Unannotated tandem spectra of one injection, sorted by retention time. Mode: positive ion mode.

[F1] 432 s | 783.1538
125.001(8), 184.075(100), 599.559(39), 641.567(12), 722.554(8), 723.472(8), 723.540(31), 723.550(8), 723.567(4)

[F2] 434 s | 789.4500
125.000(4), 184.074(100), 185.077(13), 787.108(3)

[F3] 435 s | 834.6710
125.001(7), 184.074(60), 611.593(3), 650.579(12), 651.589(74), 774.574(11), 775.576(100), 793.660(3), 811.660(5)

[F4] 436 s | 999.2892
266.993(9), 281.053(14), 341.013(4), 355.073(16), 356.069(13), 371.100(15), 372.096(18), 430.092(11), 445.107(17), 503.108(3), 651.586(30), 775.580(18), 999.291(100)

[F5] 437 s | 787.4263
125.001(3), 184.074(100), 185.077(19), 186.079(5), 294.317(3), 307.303(2), 361.276(6), 392.295(6), 768.643(4)

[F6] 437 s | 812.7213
86.099(2), 125.001(7), 184.075(100), 185.077(34), 794.660(13), 810.093(9)

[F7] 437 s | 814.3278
86.101(2), 125.002(7), 184.074(100), 185.077(30), 186.078(6), 611.606(2), 794.659(5), 795.676(4), 811.156(2), 812.039(2), 812.672(26)

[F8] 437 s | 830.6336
125.002(7), 166.067(2), 184.073(100), 185.078(25), 186.076(17), 187.080(9), 304.298(3), 385.272(9), 387.279(5), 445.324(6), 516.848(7), 610.594(13), 628.606(8), 631.576(3), 668.646(5), 689.562(3), 771.529(7), 771.560(3), 772.621(27), 790.538(10), 801.124(8), 814.584(5), 814.623(14), 814.657(4)

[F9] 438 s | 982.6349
184.074(12), 650.586(5), 774.571(4), 788.614(100), 833.645(2), 982.643(19)

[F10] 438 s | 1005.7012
184.073(16), 811.666(100), 1005.689(20)

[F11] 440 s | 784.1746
125.002(9), 184.074(100), 643.556(4)

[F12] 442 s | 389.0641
116.969(33), 134.979(5), 152.990(3), 195.036(100), 371.054(15), 389.062(5)

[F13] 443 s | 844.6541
184.074(21), 639.565(7), 661.551(19), 703.537(3), 741.461(3), 741.480(3), 760.528(2), 784.524(17), 785.543(61), 785.645(3), 786.599(100), 786.672(7), 788.599(10), 841.910(5), 842.370(2)

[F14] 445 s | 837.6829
124.999(1), 146.981(1), 184.073(42), 185.076(1), 632.566(2), 653.544(1), 654.549(10), 777.539(2), 778.544(24), 778.601(2), 819.671(1), 834.960(2), 837.677(100)

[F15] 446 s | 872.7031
184.073(26), 813.548(2), 814.626(100)

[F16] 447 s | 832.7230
125.000(2), 184.073(100), 185.076(14), 649.519(3), 773.528(6), 773.654(3), 774.656(31), 814.680(2), 830.071(3)

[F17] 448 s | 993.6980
184.075(12), 798.633(3), 799.665(100), 993.688(28)

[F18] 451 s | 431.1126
116.968(21), 134.979(3), 195.036(51), 237.083(100), 431.114(8)

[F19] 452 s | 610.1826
73.052(2), 147.065(2), 207.034(1), 221.085(10), 266.998(12), 281.052(11), 326.968(3), 355.070(68), 371.106(4), 400.984(6), 415.038(4), 489.054(4), 577.124(4), 610.185(100)

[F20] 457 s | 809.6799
626.582(48), 750.575(100)

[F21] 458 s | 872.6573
86.100(5), 184.073(36), 185.078(2), 198.087(2), 689.578(3), 801.695(7), 813.548(2), 813.575(4), 813.686(13), 814.685(100), 872.650(80)

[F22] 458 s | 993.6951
184.075(9), 304.016(6), 799.662(61), 933.636(100)

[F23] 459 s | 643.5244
57.074(1), 131.093(2), 269.228(9), 287.236(12), 337.271(7), 339.292(18), 339.317(2), 625.518(16), 643.528(100)

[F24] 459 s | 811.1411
125.001(12), 166.067(2), 184.074(100), 264.275(3), 627.566(3), 627.591(6), 627.605(7), 751.574(25), 751.616(3), 787.661(6)

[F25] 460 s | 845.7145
184.073(28), 652.599(9), 776.591(5), 787.602(2), 787.669(100), 845.714(20)

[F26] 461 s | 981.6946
184.075(13), 787.666(100), 981.692(13)

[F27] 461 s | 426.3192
93.071(2), 162.945(22), 184.071(1), 222.019(4), 264.276(8), 417.315(15), 426.319(100)

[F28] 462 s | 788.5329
125.001(3), 184.074(100), 185.076(14), 770.659(4), 786.157(2), 786.191(2)

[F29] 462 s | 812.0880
125.001(7), 184.073(100), 185.079(13), 186.077(2), 264.267(10), 628.570(8), 628.601(63), 750.576(13), 752.576(53), 752.610(13), 776.597(4), 788.659(17), 809.653(61)

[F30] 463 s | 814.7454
125.000(4), 184.074(100), 185.076(27), 796.676(10), 812.102(8)

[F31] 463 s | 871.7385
184.073(23), 812.592(2), 813.680(100), 871.735(14)

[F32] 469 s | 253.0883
59.065(47), 88.938(3), 114.954(5), 116.969(83), 134.980(5), 195.036(100), 253.087(14)

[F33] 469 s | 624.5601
311.258(4), 325.273(32), 327.286(22), 337.275(12), 339.289(42), 351.283(3), 589.516(100), 594.294(3), 606.603(7), 607.508(8), 624.557(49)

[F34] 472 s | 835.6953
652.598(61), 776.592(100), 833.013(4)

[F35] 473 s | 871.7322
184.073(23), 652.607(11), 776.589(12), 812.561(4), 813.684(100), 835.656(3), 871.741(19)

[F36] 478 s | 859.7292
184.074(51), 676.611(2), 801.686(100), 852.681(4), 859.720(97)

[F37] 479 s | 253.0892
59.064(41), 88.938(3), 114.953(3), 116.969(85), 134.980(7), 152.988(4), 195.036(100), 253.089(11)

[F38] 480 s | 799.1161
217.019(52), 264.265(9), 393.034(3), 411.045(100), 587.040(2), 587.057(10), 587.085(3), 605.072(24), 618.612(5), 781.079(22), 799.113(9)

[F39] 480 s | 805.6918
184.075(13), 185.077(9), 186.078(6), 186.094(1), 187.083(1), 188.079(1), 600.508(1), 621.511(1), 622.489(3), 745.497(1), 745.605(2), 745.639(1), 746.484(4), 746.505(1), 762.532(1), 787.691(2), 805.698(100)

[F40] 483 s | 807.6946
86.098(1), 184.073(8), 185.088(1), 279.288(1), 359.261(1), 387.284(1), 388.290(1), 421.322(1), 448.360(1), 594.620(1), 600.627(1), 618.615(2), 624.525(1), 624.566(3), 624.632(5), 747.487(1), 748.493(1), 748.553(5), 748.613(13), 772.434(1), 805.030(1), 805.044(1), 807.685(100)

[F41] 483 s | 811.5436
184.073(100), 185.077(12), 217.017(53), 262.253(16), 263.257(6), 601.600(4), 613.599(5), 616.177(23), 617.171(45), 617.510(93), 617.571(12), 624.632(6), 628.589(17), 631.616(27), 748.629(4), 752.539(16), 752.574(4), 752.598(16), 792.656(6), 793.677(58), 809.112(11)

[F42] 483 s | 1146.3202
221.087(1), 223.065(1), 267.002(1), 281.050(6), 295.102(1), 297.078(2), 341.021(3), 355.069(14), 371.101(12), 429.085(10), 445.101(1), 445.122(9), 503.104(4), 519.139(2), 593.160(1), 835.660(1), 836.180(1), 1095.250(2), 1111.278(10), 1111.303(3), 1146.327(100)

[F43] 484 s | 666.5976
401.267(100)

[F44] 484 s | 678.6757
59.064(100), 580.536(23), 602.577(47), 602.621(5), 660.612(29)

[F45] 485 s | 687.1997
147.067(2), 208.033(1), 221.085(2), 222.094(1), 266.995(1), 270.005(1), 282.053(3), 283.047(2), 341.014(2), 341.042(2), 342.023(9), 343.016(8), 344.009(3), 356.062(1), 357.063(2), 357.086(2), 358.070(6), 429.090(5), 430.089(9), 431.084(14), 432.083(13), 433.017(2), 478.008(3), 492.958(1), 583.021(1), 627.016(2), 669.044(2), 687.200(100)

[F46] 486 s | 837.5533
217.018(12), 642.576(4), 643.526(42), 643.581(11), 654.615(53), 778.607(100), 835.016(2), 837.551(13)

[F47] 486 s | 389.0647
116.969(34), 134.979(5), 152.989(3), 195.036(100), 371.053(17), 389.065(6)

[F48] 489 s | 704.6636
59.065(20), 184.074(34), 185.075(3), 370.367(8), 462.271(17), 704.660(100)

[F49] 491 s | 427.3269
162.947(20), 184.073(10), 222.027(4), 232.981(4), 264.277(18), 344.981(7), 418.323(23), 427.329(100)

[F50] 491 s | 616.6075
250.252(22), 250.282(4), 264.274(14), 616.599(100)

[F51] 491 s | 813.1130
184.071(54), 264.266(9), 619.016(100), 632.623(29)

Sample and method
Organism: Homo sapiens
Method: QTOF positive mode
Material: plasma
Data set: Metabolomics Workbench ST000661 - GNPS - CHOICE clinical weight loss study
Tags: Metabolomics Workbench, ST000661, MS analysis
